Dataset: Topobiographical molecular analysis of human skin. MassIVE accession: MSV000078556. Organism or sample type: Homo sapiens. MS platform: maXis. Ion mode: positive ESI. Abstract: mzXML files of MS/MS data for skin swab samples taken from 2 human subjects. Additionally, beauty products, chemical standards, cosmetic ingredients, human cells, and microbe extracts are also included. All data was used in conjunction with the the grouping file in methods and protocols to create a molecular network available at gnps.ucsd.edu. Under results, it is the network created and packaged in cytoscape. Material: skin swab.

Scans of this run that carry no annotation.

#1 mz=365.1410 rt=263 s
strong (>30%): 365.1364
medium (5-30%): 363.3173 363.2126 363.1776 296.1093 197.0772 177.0836 165.1251 164.0844 124.0796
weak (<5%): 363.1316 362.3397 333.1937 305.1267 279.1508 200.0580 159.1182 105.0320

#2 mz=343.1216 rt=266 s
strong (>30%): 343.1174 163.0738
medium (5-30%): 313.0712 299.0590 293.2150 291.1909 251.1966 243.0938 181.0110 173.1217 171.1066 164.0765 153.0172 137.0543 131.0819 121.0992 105.0687 105.0331

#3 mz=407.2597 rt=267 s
strong (>30%): 405.2180 389.2399 387.2341 371.2332 369.2251 267.1742 262.1158 239.1574 235.1771 229.1427 222.0213 217.1426 199.1283 172.1159 139.0533 127.1075 107.0835 101.0586

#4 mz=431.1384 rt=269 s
strong (>30%): 429.2510 417.1096 416.1127 401.0866 395.2896 395.1948 357.0601 343.0371 341.0620 339.0494 315.0462 298.2360 287.0522 270.2410 259.0510 231.0690 224.2517 153.0923

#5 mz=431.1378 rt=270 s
strong (>30%): 431.1322
medium (5-30%): 429.2448 416.1024 401.0926 370.1016 357.0543 355.0745 343.0502 341.0580 329.0586 327.0941 326.0396 287.0549 172.1107 150.9889 141.1198 135.0853 133.0892

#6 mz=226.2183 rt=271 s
strong (>30%): 226.2150
medium (5-30%): 224.1844 209.1502 209.1146 183.1858 173.0561 169.1086 167.0929 161.9520 155.1035 151.1134 145.9293 139.1100 135.9415 128.9485 119.0143 109.1010
weak (<5%): 163.9397

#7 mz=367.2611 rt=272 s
strong (>30%): 365.1322
medium (5-30%): 367.2584 359.2585 351.2572 348.2504 284.1120 275.1392 267.1644 263.1693 243.1019 221.0713 216.1124 215.1024 177.9975 147.0451 127.0693 121.0991 105.0696

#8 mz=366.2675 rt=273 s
strong (>30%): 347.2158 339.2305 323.2169 320.2504 313.0469 297.1810 290.2168 266.1093 252.0904 245.1344 243.1012 217.0899 215.0996 165.0638 157.1257 147.1198 135.1199 124.0043

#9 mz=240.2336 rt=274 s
strong (>30%): 240.2317
medium (5-30%): 238.2113 203.1429 179.0388 168.0787 164.0739 163.0730 145.0485 105.0331
weak (<5%): 109.1000

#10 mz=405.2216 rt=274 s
strong (>30%): 403.1366
medium (5-30%): 405.2187 373.0897
weak (<5%): 403.1936 387.2081 374.0880 353.0690 343.0737 341.0582 330.0669 327.0904 312.0664 309.0750 287.0511 284.0598 280.0327 259.0582 121.0400

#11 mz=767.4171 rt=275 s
strong (>30%): 365.2763
medium (5-30%): 367.2831 366.2796 365.1337 343.2930 307.2678 240.2321
weak (<5%): 507.8433 426.1134 425.1238 366.1368 344.3014 308.2750 295.1863 262.2180 241.2329 162.0710 126.0522

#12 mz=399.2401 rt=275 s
strong (>30%): 379.1755 357.0535 345.1022 315.0505 313.1103 297.0729 297.0392 295.0599 277.1414 227.1277 201.0632 199.0722 165.0689 163.0724 132.0546 125.0959 123.1137 107.0835

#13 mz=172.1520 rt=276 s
strong (>30%): 172.1500 142.1215
medium (5-30%): 170.1588 168.1355 160.1582 156.1404 154.1295 144.1019 143.1036 130.9648 128.1060 125.9803 119.0512 118.0728 114.0885 108.0878 97.9921

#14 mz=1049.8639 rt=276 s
strong (>30%): 708.5686 707.5662 365.2769 240.2322
medium (5-30%): 876.2007 875.7138 709.5679 705.0768 704.5575 381.2425 366.2819 343.2939 308.2683 307.2741 263.2188 263.1438 262.2133 241.2322

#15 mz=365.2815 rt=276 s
strong (>30%): 365.2765
medium (5-30%): 362.7705 307.2675 240.2323
weak (<5%): 363.2656 362.2627 358.2194 358.1893 308.2738 262.2108 247.1714 241.2381 177.9260 163.1105 147.1151 126.0509 121.0663 109.1051

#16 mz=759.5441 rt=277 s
strong (>30%): 365.2746 343.2924 240.2315
medium (5-30%): 633.3581 582.8223 572.0729 425.1063 381.2395 354.2793 353.2512 345.3033 344.2985 241.2337 191.1057 183.1717 145.0233 115.0506 95.0506

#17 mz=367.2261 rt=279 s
strong (>30%): 367.2235 365.1342
medium (5-30%): 365.2764 358.6673 350.2135 349.2110 267.0768 204.0768 189.1647 188.1025 181.1225 168.1097 139.0550 121.0641 121.0380 119.0816 119.0599 93.0492

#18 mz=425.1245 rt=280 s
strong (>30%): 425.1189
medium (5-30%): 423.2032 410.0936
weak (<5%): 407.2489 396.0778 395.0723 353.2602 275.1920 270.1952 233.1600 209.1109 205.1062 195.0949 160.9542 159.1182 120.0817 99.0498 98.0688

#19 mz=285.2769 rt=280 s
strong (>30%): 240.2305
medium (5-30%): 270.2802 253.0541 241.2332 233.0355 226.2299 215.1916 150.1326 142.1230 131.1136 123.0806 112.0065 109.1000 107.0826 106.0868 103.0789 95.0854 84.9432

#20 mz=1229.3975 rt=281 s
strong (>30%): 827.2505 425.1187
medium (5-30%): 830.2531 829.2714 828.2542 426.1237 410.0927 396.0759 395.0696
weak (<5%): 655.2996 551.3358 427.1232 401.2567 330.1710 327.0454 202.1358 133.0617 117.0638

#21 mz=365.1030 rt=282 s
strong (>30%): 350.0793 336.0520 335.0493 312.6635 308.9027 285.2753 273.1772 243.1028 235.1099 209.1203 206.0496 192.1844 147.0595 143.1035 121.1012 115.0079

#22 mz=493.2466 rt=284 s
strong (>30%): 491.2799 491.2501 360.2844 283.1746 249.1006 230.1341 219.1542 188.1052 178.0533 168.0685 165.1277 162.1242 154.0927 146.0896 139.1195 133.0615 124.0752 119.0882

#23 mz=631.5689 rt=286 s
strong (>30%): 316.2820
medium (5-30%): 629.4412 591.1262 457.2346 345.2182 317.2852 299.2747 298.2701 296.1743 280.2626 271.1503 251.2578 250.2523 221.1351 214.2170 180.0912 162.1090 93.0725

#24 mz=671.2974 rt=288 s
strong (>30%): 671.2877
medium (5-30%): 651.3253
weak (<5%): 524.6285 483.2681 402.4603 391.2755 356.1862 347.1822 339.9924 265.0465 227.1517 199.1198 155.0961 134.0819 133.0829 119.0837 102.0661 101.0883

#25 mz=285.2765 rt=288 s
strong (>30%): 283.1427 283.0907 251.1977 240.2310 237.1139 223.2077 213.1009 207.1069 205.1174 191.1769 191.1384 135.0437 112.9934 111.0365 109.1008 106.0861
medium (5-30%): 221.1865 155.1011

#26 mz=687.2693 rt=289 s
strong (>30%): 687.2612
medium (5-30%): 685.3406 684.5297 673.3625 669.4062 411.2950 407.0000 393.9820 387.2197 346.1384 317.1760 265.1598 229.1277 204.0795 171.1417 157.0982 115.0782 91.0558

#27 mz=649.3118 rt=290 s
strong (>30%): 649.3064
medium (5-30%): 631.3931 614.6056 605.2872 455.1324 445.7695 433.1443 337.1051 286.2677 215.1492 208.1183 173.0772 169.0894 155.9939 155.0686 149.0943 111.0426 110.0938

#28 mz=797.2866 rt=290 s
strong (>30%): 365.1344
medium (5-30%): 783.5061 698.2075 614.6105 506.0528 456.1342 455.1354 440.1040 425.0881 383.2242 377.8798 366.1370 365.1982 365.0576 330.8173 243.1123 126.0651 99.0419

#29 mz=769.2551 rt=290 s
strong (>30%): 455.1313 425.0888 337.1047 335.2208
medium (5-30%): 598.6230 557.3513 537.8167 482.0804 456.1330 426.0803 417.7516 341.2033 339.1088 338.1059 336.2224 264.1380 199.1255 133.0847

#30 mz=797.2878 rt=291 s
strong (>30%): 455.1266 365.1343
medium (5-30%): 795.4139 793.4092 773.5592 752.3456 557.7828 456.1307 440.1038 425.0874 368.1443 367.1333 366.1361 365.1861 363.2063 211.1204
weak (<5%): 394.3334 373.2368

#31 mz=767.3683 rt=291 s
strong (>30%): 455.1270 338.1061 337.1023 336.2209 335.2159
medium (5-30%): 490.9780 456.1334 426.0900 425.0825 339.1206 334.1632 333.1987 310.2321 309.1684 278.0900 217.1543 209.1491 143.1226

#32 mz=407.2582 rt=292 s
strong (>30%): 390.2450 389.2395 383.2433 121.0388
medium (5-30%): 369.7419 353.2056 322.6664 287.2033 261.0930 251.1000 239.1049 223.0057 213.0835 191.1082 175.0679 152.0239 143.1071 122.0460

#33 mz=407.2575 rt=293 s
strong (>30%): 389.2431 121.0363
medium (5-30%): 405.2237 390.2350 350.9825 349.2451 348.9892 345.0555 341.2364 307.2243 275.1590 262.0996 237.1018 211.0973 164.9207 139.0514 123.1202 111.0784

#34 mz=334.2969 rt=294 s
strong (>30%): 332.3101 149.0573
medium (5-30%): 334.2952 319.2103 317.2866 316.2820 311.0977 261.0868 221.1246 176.9902 176.9738 161.0964 150.0639 141.0856 129.0538 121.0422 119.0881 99.0419

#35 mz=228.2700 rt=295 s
strong (>30%): 228.2672
medium (5-30%): 186.9543
weak (<5%): 215.1346 212.2369 210.8721 209.1089 208.9537 198.2281 189.9228 187.9470 187.1683 181.9561 174.0856 169.1243 151.1135 149.0529 137.1310 96.9635

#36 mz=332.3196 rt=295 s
strong (>30%): 270.2752 174.9917 149.0596 98.9830
medium (5-30%): 330.2425 297.2187 293.0416 252.2230 197.1553 176.9858 175.9991 170.0952 169.1630 160.0374 150.0597 149.1323 137.0332 119.0881

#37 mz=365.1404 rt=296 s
strong (>30%): 349.3344 348.0016 322.2275 311.1748 277.1381 268.1175 257.1855 213.1127 210.1481 156.0807 150.1350 123.1181 113.0674 112.0739 110.0699 109.1009 105.0707

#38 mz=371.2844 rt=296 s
strong (>30%): 359.1007 358.1055 343.0807 300.0612 299.0517 297.0759 285.0382 283.0559 282.0568 271.0596 229.0514 214.0610 211.0250 183.0271 165.0178 127.0358
medium (5-30%): 325.0567 272.0572

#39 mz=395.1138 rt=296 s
strong (>30%): 395.1083
medium (5-30%): 393.2323 380.0840 378.2159 377.2538 357.2039 352.9854 350.0891 349.2036 331.2114 309.1055 306.2146 275.1920 255.1775 213.1242 211.1638 128.0596

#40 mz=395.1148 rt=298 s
strong (>30%): 381.0826 380.0876 365.0633 341.1153 296.1845 267.1620 257.1504 227.1729 178.1541 177.0889 169.1010 166.0896 159.0781 151.1086 133.0274 111.1162
medium (5-30%): 209.1176 160.0877

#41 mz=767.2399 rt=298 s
strong (>30%): 395.1077
medium (5-30%): 765.4243 701.1629 638.9591 612.3354 569.9870 509.3588 396.1111 394.0296 369.2148 365.0668 338.1658 295.1487 247.0869 234.1386 192.1046 185.0988 177.1048

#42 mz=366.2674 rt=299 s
strong (>30%): 366.2685 364.2196 351.1165 349.2491 349.1909 348.2469 336.1688 333.2190 277.2175 259.0828 258.1237 243.0905 205.2001 165.0612 158.0816 147.0572 141.0726 107.0814

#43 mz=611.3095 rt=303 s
strong (>30%): 611.3051
medium (5-30%): 609.3250 435.7731 416.2389 387.2711 367.1970 361.2286 322.0672 306.1592 290.1866 267.1614 249.0819 229.8086 227.1221 211.0976 178.1117 133.0871 122.1077

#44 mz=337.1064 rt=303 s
strong (>30%): 337.1042
medium (5-30%): 335.2261 335.1256 320.2644 318.0338 309.1168 306.2845 279.1277 222.1429 220.8174 191.1442 187.0733 175.1550 167.1111 159.0757 155.1384 155.0679 126.0652

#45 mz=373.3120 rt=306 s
strong (>30%): 254.2472
medium (5-30%): 255.2492
weak (<5%): 371.1274 358.2193 328.2980 313.2180 291.1185 256.2656 254.1464 231.0579 195.1060 165.1277 149.0627 147.0837 143.0893 133.1007 115.0463 105.0666

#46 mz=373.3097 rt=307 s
strong (>30%): 254.2470
medium (5-30%): 327.2962 313.2116 255.2498 240.2307
weak (<5%): 371.1985 369.1117 336.2892 335.2655 290.1762 227.1249 207.0899 199.1451 149.0651 145.0940 144.1042 141.0679 98.0629

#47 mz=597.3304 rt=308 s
strong (>30%): 597.3237
medium (5-30%): 595.3385 562.6158 560.3403 286.2710 175.0944 135.0575
weak (<5%): 559.3556 369.2260 288.1038 230.1642 221.1275 203.0244 174.1223 162.0483 137.0589 123.0762 95.0835

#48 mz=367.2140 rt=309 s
strong (>30%): 365.1367
medium (5-30%): 367.2140 365.2389 351.2733 349.2900 349.2080 303.2059 271.0457 266.2436 249.1469 206.1069 205.1205 201.1535 165.0651 153.0161 147.0531 133.0962 97.0380

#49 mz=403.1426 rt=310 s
strong (>30%): 403.1371
medium (5-30%): 401.2442 373.0886 365.2372 359.1078 357.0596 345.0999 344.7122 343.0458 330.0672 259.0590 233.1114 231.9624 211.0221 195.9122 183.0316 160.9870 127.0671

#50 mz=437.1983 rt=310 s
strong (>30%): 435.2814
medium (5-30%): 435.2263 418.6540 417.2767 361.1603 321.1542 319.2331 314.1701 214.0337 212.1096 212.0228 210.1135 208.1555 202.0143 167.0878 149.1282 143.0822 121.0396

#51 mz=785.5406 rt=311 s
strong (>30%): 371.3257 268.2625
medium (5-30%): 372.3283 269.2658
weak (<5%): 373.3335 270.2690

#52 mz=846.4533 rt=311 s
strong (>30%): 437.1927 415.2107 119.0849
medium (5-30%): 433.2382 432.2362 416.2148 135.0802 107.0846
weak (<5%): 438.1959 434.2410 434.1814 417.2166 281.1366 136.0825 120.0883 111.0431

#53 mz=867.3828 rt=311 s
strong (>30%): 454.1697 453.1662
medium (5-30%): 455.1686 451.3087 393.3024 371.3272 269.2676 268.2663
weak (<5%): 625.3925 509.9513 456.1709 455.2684 453.2447 437.1981 409.2672 329.1451 290.2575 95.0447

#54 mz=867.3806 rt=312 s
strong (>30%): 454.1688 453.1662
medium (5-30%): 455.1698 451.2402 268.2608
weak (<5%): 851.5594 567.3038 456.2915 456.1671 453.3701 451.2709 393.3062 371.3251 269.2093 232.1261 209.1234 201.1338 175.1102

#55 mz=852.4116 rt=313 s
strong (>30%): 438.1943 437.1923
medium (5-30%): 850.0195 625.0840 598.2676 523.2406 516.9338 506.2135 483.2682 443.2710 439.1943 437.0560 419.0201 302.0366 290.1896 243.1369 138.0592 137.0937

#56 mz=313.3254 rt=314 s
strong (>30%): 293.1674 269.2651 268.2619 149.0581 133.0984
medium (5-30%): 302.6900 293.2083 291.1353 289.1576 280.2480 169.1604 158.1866 155.1407 150.0692 125.0937 111.0428 109.0656 105.0360

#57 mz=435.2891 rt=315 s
strong (>30%): 435.2827
medium (5-30%): 417.2755 416.2114 414.2086 354.3015 281.1306 281.0540 246.1128 235.0886 207.1356 200.1086 121.0364
weak (<5%): 433.2377 213.1561 135.0802 119.0829 110.9758 107.0855

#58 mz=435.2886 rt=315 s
strong (>30%): 435.2835
medium (5-30%): 418.2718 417.2721 121.0391 120.0883 119.0866 107.0815
weak (<5%): 433.2535 421.3011 415.2064 399.2576 378.6610 301.1772 293.1759 276.1165 264.1607 245.1439 93.0378

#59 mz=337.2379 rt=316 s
strong (>30%): 337.2343
medium (5-30%): 335.2184 279.2287 205.1633
weak (<5%): 335.1740 305.1722 277.0357 275.2054 259.1653 185.9980 181.1173 132.0615 93.0704

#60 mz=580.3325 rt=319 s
strong (>30%): 337.1031 335.2193
medium (5-30%): 578.3567 577.3492 577.2629 560.3310 437.7132 338.1091 337.2270 336.2227 310.0572 293.2119 287.1530 266.2088 265.1082 217.1251 209.0816 107.0486

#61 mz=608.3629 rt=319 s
strong (>30%): 366.1359 365.1351
medium (5-30%): 606.3089 605.3276 568.3744 544.3606 543.3644 398.3431 368.0697 366.2101 364.2425 290.1932 283.1712 243.0968 217.1544 182.0252 133.0847 126.0964

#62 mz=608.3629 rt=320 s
strong (>30%): 366.1402 365.1330
medium (5-30%): 606.4118 605.4028 592.3644 580.8123 449.1083 402.2450 367.2046 365.2353 365.1935 363.2125 323.2045 292.1470 223.1691 211.0944 177.0993 123.0761

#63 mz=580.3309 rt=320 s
strong (>30%): 338.1049 337.1018
medium (5-30%): 577.3489 541.3643 538.4204 523.2678 371.1387 336.2179 335.2148 335.1260 316.6769 307.6914 290.9250 275.1985 245.1903 244.2262 244.1610 119.0859

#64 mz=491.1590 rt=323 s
strong (>30%): 334.0957
medium (5-30%): 476.1078 475.1040 371.0791 335.0989 285.0613 160.9881 149.0595 105.0329
weak (<5%): 489.3194 488.3277 477.1053 389.0938 345.0640 336.0941 267.0564 215.0203 150.0583

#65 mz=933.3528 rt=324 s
strong (>30%): 620.2250 619.2234 469.0458 371.0782
medium (5-30%): 933.3455 637.2331 621.2299 470.0515 451.0377 389.0905 372.0828 345.0637 327.0515 267.0503 249.0401 215.0167 179.0004 149.0571

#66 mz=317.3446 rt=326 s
strong (>30%): 149.0591
medium (5-30%): 150.0621 105.0326
weak (<5%): 106.0381

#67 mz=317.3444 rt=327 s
strong (>30%): 149.0588
medium (5-30%): 150.0616 106.0358 105.0331
weak (<5%): 315.1151 314.2792 271.0717 259.0828 257.2683 245.2296 243.1989 226.2109 194.0355 170.1211 161.1308 151.1095 151.0597 106.0839

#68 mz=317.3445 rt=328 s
strong (>30%): 149.0590
medium (5-30%): 281.2429 245.2256 226.2159 153.0849 150.0626 141.0868 105.0325
weak (<5%): 263.2349 219.2091 162.1445 159.9646 151.0611 149.1477 141.1657 129.0907 111.1212 106.0356

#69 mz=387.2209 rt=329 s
strong (>30%): 237.1479 191.1063
medium (5-30%): 371.1794 359.1461 341.1306 305.1151 238.1443 201.1473 192.1071 190.9545 173.0934 154.9304 148.0849 147.0797 145.0618 135.0807 119.0878 107.0487

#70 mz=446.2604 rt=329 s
strong (>30%): 237.1480 191.1059 135.0771
medium (5-30%): 402.1191 382.1218 380.1115 376.1041 253.1175 252.1221 238.9201 238.1532 229.9382 221.1513 211.9286 192.1078 173.0939 161.0939 107.0452

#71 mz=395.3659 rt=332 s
strong (>30%): 395.3615
medium (5-30%): 393.2743 366.2940 362.8434 359.2809 286.1395 275.2116 239.1418 207.0668 199.2067 183.9589 178.0955 163.0798 141.1174 135.0851 115.0483 112.0864 110.0957

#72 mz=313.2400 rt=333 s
strong (>30%): 149.0594
medium (5-30%): 311.1268 296.2957 295.2249 294.2372 277.2135 267.2163 259.2021 249.2165 201.1758 155.0986 153.0233 142.9354 137.1356 121.1012 115.0526 113.1054 105.0313

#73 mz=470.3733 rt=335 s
strong (>30%): 453.3430
medium (5-30%): 470.3689 463.7749 455.3469 454.3458 370.2813 327.1990 286.2199 283.1778 265.1643 259.2268 249.1663 215.1968 212.1619 207.0984 187.1030 177.1137 133.0844

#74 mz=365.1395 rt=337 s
strong (>30%): 363.1550
medium (5-30%): 363.2426 363.2140 363.0994 359.1403 295.2446 273.2269 267.1615 249.2231 233.0843 201.1620 199.1689 187.1408 169.0210 166.0847 163.0776 151.1112 143.0857
